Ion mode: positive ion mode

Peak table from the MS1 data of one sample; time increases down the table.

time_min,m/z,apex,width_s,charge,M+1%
63.71,630.2,3.6e5,12,-,-
63.71,609.7,3.5e5,59,-,-
63.71,639.8,3.4e5,28,-,-
63.71,734.4,3.1e5,9,-,-
63.71,534.8,3.1e5,20,-,-
63.71,732.2,3.1e5,41,-,-
63.71,877.9,3.0e5,39,-,-
63.71,645.3,2.7e5,13,-,-
63.71,689.0,2.7e5,21,-,-
63.71,795.0,2.6e5,20,-,-
63.71,640.8,2.5e5,46,-,-
63.71,462.0,2.4e5,96,-,-
63.71,520.8,2.3e5,20,-,-
63.71,822.4,2.2e5,23,-,-
63.71,492.3,2.2e5,21,-,-
63.71,433.5,2.2e5,14,-,-
63.71,927.0,2.1e5,15,-,-
63.75,765.0,4.1e5,21,-,-
63.75,576.0,4.0e5,33,-,-
63.75,621.0,4.0e5,69,-,-
63.75,624.7,4.0e5,49,1,64
63.75,690.7,3.9e5,31,-,-
63.75,551.2,3.9e5,16,-,-
63.75,672.2,3.3e5,46,-,-
63.75,698.0,3.1e5,16,1,61
63.75,686.9,2.9e5,56,-,-
63.75,439.7,2.9e5,15,-,-
63.75,634.6,2.9e5,14,-,-
63.75,504.6,2.8e5,28,-,-
63.75,665.9,2.8e5,15,-,-
63.75,689.4,2.8e5,30,-,-
63.75,454.0,2.6e5,31,-,-
63.75,481.0,2.5e5,54,-,-
63.75,711.4,2.5e5,26,-,-
63.75,498.0,2.5e5,34,-,-
63.75,446.4,2.4e5,48,-,-
63.75,863.3,2.4e5,55,-,-
63.75,456.1,2.3e5,20,-,-
63.75,890.5,2.2e5,28,-,-
63.75,731.0,2.2e5,53,-,-
63.75,882.9,2.2e5,29,-,-
63.75,832.6,2.0e5,28,-,-
63.75,736.9,1.9e5,28,-,-
63.75,931.1,1.9e5,7,-,-
63.80,915.3,4.2e5,26,-,-
63.80,648.7,3.8e5,39,-,-
63.80,649.9,3.7e5,52,-,-
63.80,565.4,3.5e5,24,-,-
63.80,564.2,3.5e5,61,-,-
63.80,662.4,3.4e5,79,-,-
63.80,435.6,2.9e5,72,-,-
63.80,686.4,2.9e5,30,-,-
63.80,507.1,2.8e5,41,-,-
63.80,447.7,2.7e5,14,-,-
63.80,629.6,2.7e5,43,-,-
63.80,475.7,2.6e5,23,-,-
63.80,515.7,2.4e5,23,-,-
63.80,499.2,2.3e5,26,-,-
63.80,454.2,2.3e5,26,-,-
63.80,427.2,2.2e5,34,-,-
63.80,849.8,2.2e5,23,-,-
63.80,962.2,2.0e5,16,-,-
63.80,533.1,1.9e5,21,-,-
63.80,486.3,1.9e5,23,-,-
63.80,751.2,1.9e5,19,-,-
63.80,669.7,1.9e5,28,-,-
63.85,605.4,4.2e5,30,-,-
63.85,611.8,4.2e5,73,-,-
63.85,864.7,4.1e5,34,-,-
63.85,642.7,3.8e5,29,-,-
63.85,626.7,3.6e5,57,-,-
63.85,451.2,3.6e5,28,-,-
63.85,654.4,3.3e5,39,-,-
63.85,647.1,3.1e5,29,-,-
63.85,675.5,3.1e5,41,-,-
63.85,878.2,3.1e5,16,1,47
63.85,609.2,3.0e5,41,-,-
63.85,627.6,3.0e5,71,-,-
63.85,564.8,3.0e5,54,-,-
63.85,704.8,2.8e5,16,-,-
63.85,364.9,2.6e5,109,-,-
63.85,677.3,2.6e5,16,-,-
63.85,932.9,2.2e5,29,-,-
63.85,514.6,2.2e5,37,-,-
63.85,836.1,2.2e5,33,-,-
63.85,893.6,2.0e5,21,-,-
63.85,858.3,2.0e5,13,1,42
63.85,741.5,2.0e5,18,-,-
63.85,935.5,1.9e5,32,-,-
63.85,723.3,1.9e5,36,-,-
63.90,417.6,4.1e5,34,-,-
63.90,588.7,4.0e5,37,-,-
63.90,669.0,3.9e5,58,-,-
63.90,557.6,3.8e5,28,-,-
63.90,434.5,3.8e5,42,-,-
63.90,657.3,3.8e5,26,-,-
63.90,597.0,3.3e5,18,-,-
63.90,636.0,3.2e5,52,-,-
63.90,735.6,3.1e5,53,-,-
63.90,475.0,3.0e5,52,-,-
63.90,734.8,3.0e5,8,-,-
63.90,572.8,2.8e5,28,-,-
63.90,453.0,2.6e5,31,-,-
63.90,678.2,2.5e5,36,-,-
63.90,536.9,2.4e5,19,-,-
63.90,706.3,2.3e5,14,-,-
63.90,393.2,2.1e5,16,-,-
63.90,539.0,2.0e5,40,-,-
63.90,908.2,2.0e5,34,-,-
63.90,746.8,1.9e5,43,1,59
63.90,806.3,1.8e5,31,-,-
63.94,675.0,4.0e5,64,1,63
63.94,632.1,3.9e5,54,-,-
63.94,777.9,3.9e5,36,-,-
63.94,656.0,3.8e5,37,-,-
63.94,691.7,3.6e5,10,-,-
63.94,467.3,3.2e5,26,-,-
63.94,723.7,3.0e5,37,-,-
63.94,710.7,2.9e5,34,-,-
63.94,771.9,2.8e5,23,-,-
63.94,794.2,2.7e5,43,-,-
63.94,457.6,2.4e5,16,-,-
63.94,795.7,2.3e5,16,-,-
63.94,367.9,2.2e5,52,-,-
63.94,520.2,2.2e5,13,-,-
63.94,721.2,2.1e5,28,-,-
63.94,468.4,2.1e5,18,-,-
63.94,740.8,2.0e5,23,-,-
63.94,717.7,2.0e5,73,-,-
63.94,406.8,2.0e5,28,-,-
63.94,752.9,2.0e5,47,-,-
63.94,353.9,1.9e5,36,-,-
63.98,558.1,4.0e5,28,-,-
63.98,565.9,3.5e5,43,-,-
63.98,621.9,3.4e5,32,-,-
63.98,747.2,3.4e5,59,-,-
63.98,590.7,3.1e5,37,-,-
63.98,426.2,2.8e5,21,-,-
63.98,397.3,2.8e5,39,-,-
63.98,509.0,2.8e5,76,-,-
63.98,663.3,2.8e5,40,-,-
63.98,432.4,2.3e5,16,-,-
63.98,489.8,2.2e5,41,-,-
63.98,701.2,2.1e5,26,-,-
63.98,847.5,2.1e5,19,-,-
63.98,724.2,2.1e5,37,-,-
63.98,482.2,2.0e5,33,-,-
63.98,765.6,2.0e5,13,-,-
63.98,912.1,1.9e5,11,-,-
64.02,574.3,4.2e5,41,-,-
64.02,696.2,4.1e5,22,1,62
64.02,661.6,3.8e5,39,-,-
64.02,707.4,3.6e5,23,-,-
64.02,452.3,3.5e5,31,-,-
64.02,579.0,3.4e5,56,-,-
64.02,640.2,3.3e5,32,-,-
64.02,685.4,3.2e5,81,-,-
64.02,714.8,3.1e5,49,-,-
64.02,608.8,3.1e5,54,-,-
64.02,651.0,3.0e5,49,-,-
64.02,641.3,2.8e5,43,-,-
64.02,540.1,2.7e5,34,-,-
64.02,490.9,2.6e5,11,-,-
64.02,790.5,2.6e5,19,-,-
64.02,773.6,2.5e5,29,-,-
64.02,478.9,2.4e5,26,-,-
64.02,755.3,2.3e5,34,-,-
64.02,891.4,2.2e5,39,1,48
64.02,808.4,1.8e5,56,-,-
64.07,647.9,4.2e5,31,-,-
64.07,843.7,3.6e5,57,-,-
64.07,550.8,3.4e5,29,-,-
64.07,450.5,3.1e5,36,-,-
64.07,462.1,3.0e5,21,-,-
64.07,703.8,3.0e5,19,-,-
64.07,668.0,2.8e5,31,-,-
64.07,695.4,2.8e5,26,-,-
64.07,531.4,2.6e5,52,-,-
64.07,783.2,2.4e5,19,-,-
64.07,383.4,2.4e5,35,-,-
64.07,522.4,2.2e5,38,-,-
64.07,689.4,2.2e5,11,-,-
64.07,834.9,2.0e5,31,-,-
64.12,793.7,4.1e5,37,-,-
64.12,505.6,3.8e5,37,-,-
64.12,631.3,3.7e5,63,-,-
64.12,619.2,3.4e5,30,-,-
64.12,439.9,3.2e5,38,-,-
64.12,671.1,3.0e5,19,-,-
64.12,672.7,2.9e5,34,-,-
64.12,458.2,2.8e5,47,-,-
64.12,728.4,2.6e5,29,-,-
64.12,756.8,2.3e5,32,-,-
64.12,394.2,2.3e5,29,-,-
64.12,446.9,2.0e5,32,-,-
64.16,792.9,4.0e5,74,-,-
64.16,537.3,3.9e5,38,-,-
64.16,580.0,3.9e5,29,-,-
64.16,535.9,3.9e5,87,-,-
64.16,576.6,3.8e5,39,1,53
